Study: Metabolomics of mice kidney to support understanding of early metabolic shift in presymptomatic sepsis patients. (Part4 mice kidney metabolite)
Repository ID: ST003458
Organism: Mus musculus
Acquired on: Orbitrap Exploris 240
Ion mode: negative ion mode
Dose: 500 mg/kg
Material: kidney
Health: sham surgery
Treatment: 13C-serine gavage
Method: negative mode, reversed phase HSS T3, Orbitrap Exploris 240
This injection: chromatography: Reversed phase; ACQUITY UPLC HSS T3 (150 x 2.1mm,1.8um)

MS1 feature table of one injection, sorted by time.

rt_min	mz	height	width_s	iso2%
6.32	345.125	1.0e5	3	-
6.32	397.068	1.0e5	3	-
6.32	475.011	9.7e4	3	-
6.32	432.037	7.6e4	3	-
6.32	362.054	7.4e4	3	-
6.32	365.131	6.5e4	3	-
6.32	321.049	6.3e4	3	-
6.32	357.251	5.6e4	3	-
6.32	358.014	5.5e4	3	-
6.32	733.847	5.3e4	3	-
6.32	378.034	4.8e4	3	-
6.32	359.113	4.4e4	3	-
6.33	378.203	3.1e5	3	-
6.33	293.151	1.9e5	3	-
6.33	458.298	9.2e4	3	-
6.33	250.884	4.8e4	17	-
6.34	652.840	8.8e4	3	-
6.34	862.868	6.4e4	3	-
6.35	290.115	1.1e5	3	-
6.35	121.030	7.0e4	6	-
6.35	91.912	5.0e4	18	-
6.37	625.819	1.8e5	3	-
6.37	819.430	1.4e5	3	-
6.37	165.019	1.3e5	5	-
6.37	779.879	4.2e4	3	-
6.38	263.140	3.3e5	3	-
6.38	317.126	6.5e4	3	-
6.38	485.223	6.1e4	3	-
6.38	260.104	5.7e4	3	-
6.39	447.224	1.6e5	3	-
6.39	561.217	9.0e4	3	-
6.39	364.188	8.9e4	3	-
6.39	331.141	5.7e4	3	-
6.39	327.135	5.2e4	3	-
6.39	157.899	4.8e4	22	-
6.39	401.204	4.8e4	3	-
6.40	248.887	1.3e5	86	-
6.40	444.196	5.0e4	6	-
6.41	274.120	1.6e5	3	-
6.41	270.971	4.2e4	75	-
6.42	524.250	2.7e5	3	-
6.42	488.273	1.5e5	3	-
6.42	551.269	1.3e5	3	-
6.42	304.130	1.1e5	3	-
6.42	534.278	1.0e5	3	-
6.42	396.021	6.0e4	3	-
6.42	300.193	4.6e4	3	-
6.46	321.007	3.3e5	3	39
6.46	270.093	2.2e5	3	-
6.46	379.990	1.6e5	3	-
6.46	213.964	1.5e5	3	-
6.46	390.019	1.2e5	3	-
6.46	332.125	9.4e4	3	-
6.46	346.112	8.3e4	3	-
6.46	360.978	8.2e4	3	-
6.46	365.018	7.6e4	3	-
6.46	158.082	7.5e4	3	-
6.46	435.000	6.9e4	3	-
6.46	348.088	6.8e4	2	-
6.46	445.029	6.5e4	3	-
6.46	381.987	5.9e4	3	-
6.46	375.046	5.4e4	3	-
6.47	136.910	3.3e5	93	-
6.47	178.880	4.5e4	41	-
6.48	388.094	3.0e5	3	-
6.48	378.065	2.2e5	3	-
6.48	586.271	1.6e5	2	-
6.48	368.036	1.1e5	2	-
6.48	848.416	8.6e4	3	-
6.48	380.062	7.4e4	2	-
6.48	370.033	6.8e4	3	-
6.49	269.975	4.4e4	4	-
6.49	332.165	4.1e4	3	-
6.50	456.294	2.3e5	3	-
6.50	470.310	1.7e5	3	-
6.50	506.287	1.5e5	2	-
6.50	396.022	1.1e5	3	-
6.50	533.306	7.5e4	2	-
6.51	271.166	8.2e4	3	-
6.51	257.049	5.7e4	3	-
6.51	375.120	4.5e4	3	-
6.52	614.316	3.0e5	3	-
6.52	388.005	1.6e5	3	-
6.52	363.065	1.3e5	2	-
6.52	400.031	1.3e5	3	-
6.52	377.133	1.2e5	3	-
6.52	663.322	1.2e5	2	-
6.52	499.239	1.1e5	6	-
6.52	331.128	1.1e5	2	-
6.52	353.036	7.2e4	2	-
6.52	365.065	6.8e4	3	-
6.52	421.223	5.0e4	7	-
6.52	151.040	4.9e4	3	-
6.52	743.912	4.2e4	3	-
6.53	598.235	9.0e4	3	-
6.53	137.024	9.0e4	3	-
6.53	671.342	6.7e4	2	-
6.53	520.218	5.0e4	3	-
6.53	358.198	4.7e4	3	-
6.54	785.898	2.4e5	3	-
6.54	319.140	1.8e5	3	-
6.54	188.093	1.2e5	3	-
6.54	634.811	1.0e5	3	-
6.54	599.274	1.0e5	3	-
6.56	138.907	1.1e5	105	-
6.56	343.198	8.8e4	3	-
6.56	385.246	8.0e4	5	-
6.56	529.249	5.5e4	3	-
6.57	784.818	1.3e5	3	-
6.58	330.204	3.1e5	3	-
6.58	187.007	2.3e5	3	-
6.58	444.196	1.8e5	3	-
6.58	430.181	4.0e4	4	-
6.59	368.036	3.0e5	3	52
6.59	327.135	2.6e5	3	-
6.59	311.159	1.6e5	3	-
6.59	316.188	1.5e5	3	-
6.60	300.193	2.8e5	3	-
6.60	586.268	2.6e5	3	-
6.60	588.398	2.2e5	3	-
6.60	357.164	2.2e5	3	-
6.60	576.239	1.8e5	3	-
6.60	413.204	1.7e5	3	-
6.60	343.096	1.6e5	3	-
6.60	390.224	1.5e5	3	-
6.60	382.192	1.3e5	3	-
6.60	333.068	1.2e5	3	-
6.60	386.098	1.1e5	3	-
6.60	743.358	1.0e5	3	-
6.60	345.096	9.3e4	3	-
6.60	342.088	8.5e4	3	-
6.60	401.071	8.3e4	3	-
6.60	414.186	7.9e4	3	-
6.60	379.146	7.8e4	3	-
6.60	456.081	7.3e4	3	-
6.60	411.084	7.2e4	3	-
6.60	384.099	6.3e4	3	-
6.60	787.348	5.8e4	3	-
6.60	391.043	5.3e4	3	-
6.60	489.027	5.3e4	3	-
6.60	456.295	5.1e4	3	-
6.60	445.231	5.0e4	4	-
6.60	376.070	5.0e4	3	-
6.60	415.220	4.0e4	3	-
6.61	714.880	2.0e5	3	-
6.61	286.177	1.9e5	3	-
6.61	547.768	1.1e5	3	-
6.61	725.316	1.1e5	3	-
6.61	846.753	4.6e4	3	-
6.61	400.170	4.2e4	3	-
6.62	333.113	9.9e4	3	-
6.62	92.920	9.2e4	83	-
6.62	792.905	8.5e4	3	-
6.62	189.113	8.2e4	3	-
6.62	501.218	7.8e4	3	-
6.62	203.092	4.8e4	3	-
6.63	485.223	1.5e5	3	-
6.63	373.123	1.2e5	3	-
6.63	949.397	9.2e4	3	-
6.63	827.394	8.7e4	3	-
6.63	705.407	6.8e4	3	-
6.63	74.025	6.7e4	3	-
6.63	851.758	5.2e4	3	-
6.63	371.230	4.6e4	4	-
6.63	417.235	4.5e4	3	-
6.63	434.226	4.5e4	3	-
6.63	732.426	4.3e4	3	-
6.64	259.130	2.3e5	5	-
6.64	489.124	2.3e5	3	-
6.64	858.385	2.2e5	3	-
6.64	375.131	1.7e5	3	-
6.64	421.137	1.7e5	3	-
6.64	411.108	1.3e5	3	-
6.64	438.127	1.0e5	3	-
6.64	357.214	6.9e4	3	-
6.64	255.089	5.5e4	3	-
6.64	648.816	4.1e4	3	-
6.65	357.178	1.2e5	3	-
6.65	159.066	1.2e5	3	-
6.65	316.188	1.2e5	3	-
6.65	545.276	1.1e5	3	-
6.65	279.084	1.0e5	3	-
6.65	380.230	9.3e4	3	-
6.65	326.209	7.0e4	3	-
6.65	416.207	5.6e4	3	-
6.65	471.207	4.3e4	5	-
6.67	904.959	2.3e5	3	-
6.67	373.188	8.5e4	4	-
6.67	241.119	7.7e4	3	-
6.67	314.209	5.1e4	4	-
6.67	449.239	4.5e4	3	-
6.68	344.182	7.7e4	3	-
6.68	489.027	4.7e4	3	-
6.68	392.183	4.1e4	5	-
6.69	586.268	3.3e5	3	-
6.69	576.238	2.7e5	3	-
6.69	357.164	2.6e5	3	-
6.69	343.096	2.3e5	3	-
6.69	311.159	2.2e5	3	-
6.69	345.096	1.3e5	3	-
